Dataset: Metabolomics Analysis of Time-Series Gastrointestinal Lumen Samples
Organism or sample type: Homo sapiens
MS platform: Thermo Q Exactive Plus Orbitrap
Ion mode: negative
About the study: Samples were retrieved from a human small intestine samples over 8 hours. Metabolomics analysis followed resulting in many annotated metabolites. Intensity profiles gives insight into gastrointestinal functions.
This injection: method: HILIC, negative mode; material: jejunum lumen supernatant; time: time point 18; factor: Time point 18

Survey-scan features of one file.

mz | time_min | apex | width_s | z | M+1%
248.032 | 7.03 | 8.0e4 | 2 | - | -
286.853 | 7.04 | 1.1e5 | 2 | - | -
370.813 | 7.04 | 8.1e4 | 2 | - | -
116.024 | 7.05 | 8.7e4 | 1 | - | -
130.956 | 7.06 | 4.1e5 | 1 | 1 | 3
87.007 | 7.06 | 7.7e4 | 1 | - | -
116.024 | 7.07 | 9.9e4 | 1 | - | -
130.956 | 7.07 | 4.5e5 | 3 | 1 | 3
380.842 | 7.08 | 5.3e5 | 5 | 1 | 6
464.803 | 7.08 | 3.0e5 | 5 | 1 | 8
548.765 | 7.08 | 2.5e5 | 5 | - | -
632.726 | 7.08 | 1.3e5 | 5 | - | -
75.007 | 7.08 | 1.2e5 | 1 | - | -
550.763 | 7.08 | 1.0e5 | 5 | 1 | 11
87.007 | 7.08 | 7.3e4 | 1 | - | -
212.920 | 7.08 | 1.9e5 | 6 | 1 | 4
65.013 | 7.08 | 7.3e4 | 2 | - | -
75.007 | 7.09 | 1.4e5 | 2 | - | -
87.007 | 7.10 | 8.0e4 | 1 | - | -
130.086 | 7.12 | 4.6e5 | 1 | - | -
115.919 | 7.12 | 1.0e5 | 3 | - | -
65.013 | 7.12 | 7.3e4 | 19 | - | -
151.060 | 7.12 | 2.3e5 | 1 | - | -
214.047 | 7.12 | 1.2e5 | 2 | 1 | 10
100.932 | 7.13 | 1.3e5 | 2 | - | -
130.086 | 7.13 | 5.0e5 | 1 | 1 | 7
140.149 | 7.13 | 6.3e5 | 2 | 1 | 7
75.007 | 7.13 | 1.6e5 | 4 | - | -
224.110 | 7.13 | 1.4e5 | 2 | 1 | 7
119.033 | 7.13 | 9.4e4 | 1 | - | -
118.929 | 7.14 | 2.0e5 | 4 | - | -
101.023 | 7.14 | 1.4e5 | 2 | 1 | 6
165.021 | 7.14 | 1.0e5 | 3 | 1 | 4
197.065 | 7.15 | 3.0e5 | 3 | 1 | 7
112.984 | 7.15 | 4.1e5 | 4 | - | -
115.919 | 7.15 | 1.9e5 | 2 | - | -
310.113 | 7.16 | 1.2e5 | 14 | 1 | 12
94.979 | 7.16 | 7.3e4 | 2 | - | -
187.036 | 7.17 | 2.8e5 | 3 | 1 | 6
82.953 | 7.18 | 7.2e4 | 1 | - | -
486.292 | 7.18 | 7.5e4 | 2 | 1 | 26
87.007 | 7.19 | 1.2e5 | 8 | - | -
641.342 | 7.20 | 1.4e5 | 2 | 1 | 35
98.970 | 7.20 | 8.4e4 | 1 | - | -
115.919 | 7.21 | 2.4e5 | 3 | - | -
84.007 | 7.21 | 7.4e4 | 7 | - | -
75.007 | 7.22 | 1.5e5 | 2 | - | -
162.838 | 7.22 | 2.9e5 | 2 | - | -
173.003 | 7.22 | 7.8e4 | 14 | - | -
129.018 | 7.22 | 7.2e4 | 5 | - | -
75.007 | 7.23 | 1.7e5 | 3 | - | -
82.953 | 7.23 | 1.4e5 | 3 | - | -
116.927 | 7.24 | 4.4e5 | 3 | - | -
101.023 | 7.24 | 1.0e5 | 3 | - | -
119.033 | 7.24 | 9.2e4 | 1 | - | -
104.952 | 7.24 | 8.9e4 | 4 | - | -
162.838 | 7.24 | 3.6e5 | 1 | - | -
115.919 | 7.24 | 2.6e5 | 4 | - | -
102.955 | 7.25 | 2.9e5 | 4 | - | -
92.926 | 7.25 | 1.6e5 | 4 | - | -
94.923 | 7.25 | 1.0e5 | 3 | - | -
123.900 | 7.25 | 7.5e4 | 8 | - | -
132.866 | 7.26 | 5.1e5 | 9 | - | -
160.840 | 7.26 | 4.6e5 | 4 | 1 | 3
134.864 | 7.26 | 3.6e5 | 23 | - | -
136.862 | 7.26 | 1.5e5 | 22 | - | -
170.832 | 7.26 | 1.2e5 | 5 | - | -
168.835 | 7.26 | 8.9e4 | 5 | - | -
227.139 | 7.27 | 3.7e5 | 3 | 1 | 13
164.835 | 7.27 | 1.5e5 | 4 | - | -
98.970 | 7.27 | 9.7e4 | 5 | - | -
116.927 | 7.28 | 5.0e5 | 2 | - | -
128.958 | 7.28 | 1.3e5 | 4 | - | -
100.932 | 7.28 | 4.0e5 | 3 | - | -
82.953 | 7.29 | 1.7e5 | 4 | - | -
119.033 | 7.29 | 1.3e5 | 3 | - | -
116.024 | 7.29 | 1.2e5 | 16 | 1 | 10
101.023 | 7.29 | 1.1e5 | 3 | - | -
115.919 | 7.29 | 2.6e5 | 4 | - | -
84.007 | 7.29 | 8.0e4 | 17 | - | -
129.018 | 7.30 | 7.2e4 | 3 | - | -
215.032 | 7.30 | 5.1e5 | 11 | 1 | 7
187.940 | 7.30 | 4.6e5 | 9 | 1 | 2
191.055 | 7.30 | 2.4e5 | 19 | 1 | 8
119.033 | 7.30 | 1.9e5 | 4 | 1 | 5
232.931 | 7.30 | 1.5e5 | 10 | - | -
101.023 | 7.30 | 1.3e5 | 12 | 1 | 7
130.086 | 7.30 | 1.3e5 | 2 | 1 | 9
92.024 | 7.30 | 7.6e4 | 7 | - | -
266.087 | 7.31 | 2.7e5 | 7 | 1 | 10
220.081 | 7.31 | 2.5e5 | 9 | 1 | 10
92.927 | 7.31 | 1.3e5 | 1 | - | -
100.039 | 7.31 | 7.7e4 | 9 | - | -
75.007 | 7.32 | 2.0e5 | 4 | - | -
116.927 | 7.32 | 5.5e5 | 3 | - | -
283.077 | 7.32 | 1.5e5 | 7 | 1 | 9
179.055 | 7.32 | 9.1e4 | 18 | - | -
94.979 | 7.32 | 9.0e4 | 16 | - | -
140.149 | 7.33 | 1.6e5 | 3 | 1 | 7
94.923 | 7.33 | 1.1e5 | 6 | - | -
116.927 | 7.34 | 5.8e5 | 1 | - | -
98.970 | 7.34 | 1.2e5 | 3 | - | -
100.932 | 7.34 | 4.4e5 | 3 | - | -
102.955 | 7.34 | 3.7e5 | 4 | - | -
82.953 | 7.34 | 1.9e5 | 3 | - | -
92.926 | 7.34 | 1.7e5 | 2 | - | -
128.958 | 7.34 | 7.7e4 | 6 | - | -
87.007 | 7.35 | 1.3e5 | 12 | - | -
119.033 | 7.36 | 1.3e5 | 2 | - | -
116.927 | 7.36 | 5.8e5 | 1 | - | -
104.952 | 7.36 | 1.2e5 | 7 | - | -
174.980 | 7.36 | 4.5e5 | 2 | 1 | 4
210.930 | 7.36 | 4.1e5 | 18 | - | -
75.007 | 7.36 | 2.1e5 | 4 | - | -
111.018 | 7.36 | 1.2e5 | 2 | - | -
84.950 | 7.36 | 7.2e4 | 19 | - | -
115.919 | 7.37 | 2.7e5 | 3 | - | -
209.933 | 7.37 | 9.6e4 | 17 | 1 | 13
116.927 | 7.38 | 5.7e5 | 2 | - | -
100.932 | 7.38 | 4.3e5 | 3 | - | -
96.958 | 7.38 | 7.7e4 | 17 | - | -
61.987 | 7.39 | 3.7e5 | 19 | - | -
116.024 | 7.39 | 1.1e5 | 1 | - | -
189.039 | 7.40 | 6.5e5 | 3 | 1 | 8
222.097 | 7.40 | 6.3e5 | 3 | 1 | 10
102.955 | 7.40 | 3.5e5 | 1 | - | -
82.953 | 7.40 | 1.8e5 | 6 | - | -
235.108 | 7.40 | 1.2e5 | 3 | 1 | 16
268.103 | 7.40 | 1.2e5 | 3 | 1 | 11
119.033 | 7.40 | 1.1e5 | 3 | - | -
279.134 | 7.40 | 9.2e4 | 2 | 1 | 20
146.937 | 7.40 | 8.5e4 | 12 | - | -
285.093 | 7.40 | 8.3e4 | 3 | 1 | 12
129.018 | 7.40 | 7.4e4 | 1 | - | -
115.919 | 7.40 | 2.5e5 | 3 | - | -
100.932 | 7.41 | 4.1e5 | 1 | - | -
116.927 | 7.42 | 5.5e5 | 1 | - | -
190.927 | 7.42 | 1.2e5 | 12 | - | -
102.955 | 7.42 | 4.0e5 | 2 | - | -
75.007 | 7.42 | 2.2e5 | 3 | - | -
288.908 | 7.42 | 8.7e4 | 12 | - | -
286.911 | 7.43 | 2.0e5 | 12 | - | -
115.919 | 7.45 | 2.7e5 | 1 | - | -
116.024 | 7.45 | 9.9e4 | 1 | - | -
82.953 | 7.46 | 1.6e5 | 2 | - | -
194.904 | 7.46 | 1.0e5 | 13 | - | -
104.952 | 7.46 | 1.5e5 | 3 | - | -
115.919 | 7.46 | 2.7e5 | 1 | - | -
157.010 | 7.46 | 1.7e5 | 13 | - | -
192.028 | 7.46 | 1.1e5 | 16 | - | -
173.956 | 7.46 | 8.4e4 | 14 | - | -
94.979 | 7.46 | 7.8e4 | 1 | - | -
102.955 | 7.46 | 4.1e5 | 2 | - | -
156.051 | 7.47 | 9.7e4 | 8 | - | -
250.981 | 7.47 | 9.2e4 | 11 | - | -
116.927 | 7.47 | 5.0e5 | 3 | - | -
132.866 | 7.47 | 3.9e5 | 9 | - | -
232.924 | 7.47 | 2.3e5 | 11 | - | -
98.970 | 7.47 | 1.5e5 | 13 | - | -
116.024 | 7.47 | 1.2e5 | 3 | - | -
100.932 | 7.48 | 3.7e5 | 1 | - | -
75.007 | 7.48 | 2.3e5 | 2 | - | -
154.946 | 7.48 | 8.7e4 | 15 | - | -
294.093 | 7.48 | 7.4e4 | 2 | 2 | 30
102.955 | 7.48 | 3.8e5 | 3 | - | -
174.953 | 7.48 | 7.8e4 | 17 | - | -
82.953 | 7.49 | 1.4e5 | 1 | - | -
316.947 | 7.49 | 1.5e5 | 6 | - | -
218.962 | 7.49 | 2.1e5 | 14 | - | -
248.959 | 7.50 | 2.6e5 | 8 | 1 | 5
82.953 | 7.50 | 1.3e5 | 2 | - | -
238.931 | 7.50 | 8.7e4 | 10 | - | -
94.979 | 7.50 | 7.3e4 | 11 | - | -
180.972 | 7.50 | 1.5e5 | 12 | - | -
239.986 | 7.51 | 1.0e5 | 2 | - | -
328.974 | 7.52 | 1.2e5 | 2 | - | -
144.922 | 7.53 | 1.3e5 | 38 | - | -
160.840 | 7.53 | 1.0e5 | 2 | - | -
162.838 | 7.53 | 9.8e4 | 2 | - | -
87.007 | 7.53 | 1.1e5 | 2 | - | -
123.900 | 7.53 | 9.3e4 | 23 | - | -
100.932 | 7.54 | 4.9e5 | 9 | - | -
295.937 | 7.54 | 1.6e5 | 2 | 1 | 18
257.818 | 7.54 | 8.0e4 | 2 | - | -
232.986 | 7.54 | 7.8e4 | 3 | - | -
156.006 | 7.54 | 2.3e5 | 4 | - | -
254.934 | 7.54 | 2.1e5 | 2 | 1 | 12
511.006 | 7.54 | 1.7e5 | 2 | 1 | 16
255.821 | 7.54 | 7.7e4 | 2 | - | -
400.995 | 7.54 | 1.1e5 | 3 | 1 | 25
348.982 | 7.54 | 7.6e4 | 3 | - | -
75.007 | 7.55 | 2.4e5 | 4 | - | -
187.940 | 7.55 | 1.6e5 | 3 | - | -
231.931 | 7.56 | 5.9e5 | 3 | - | -
102.955 | 7.56 | 1.9e5 | 1 | - | -
112.015 | 7.56 | 1.5e5 | 4 | - | -
212.967 | 7.56 | 2.9e5 | 4 | 1 | 7
376.098 | 7.56 | 2.9e5 | 2 | 1 | 20
312.966 | 7.56 | 1.6e5 | 4 | - | -
290.984 | 7.56 | 1.6e5 | 4 | - | -
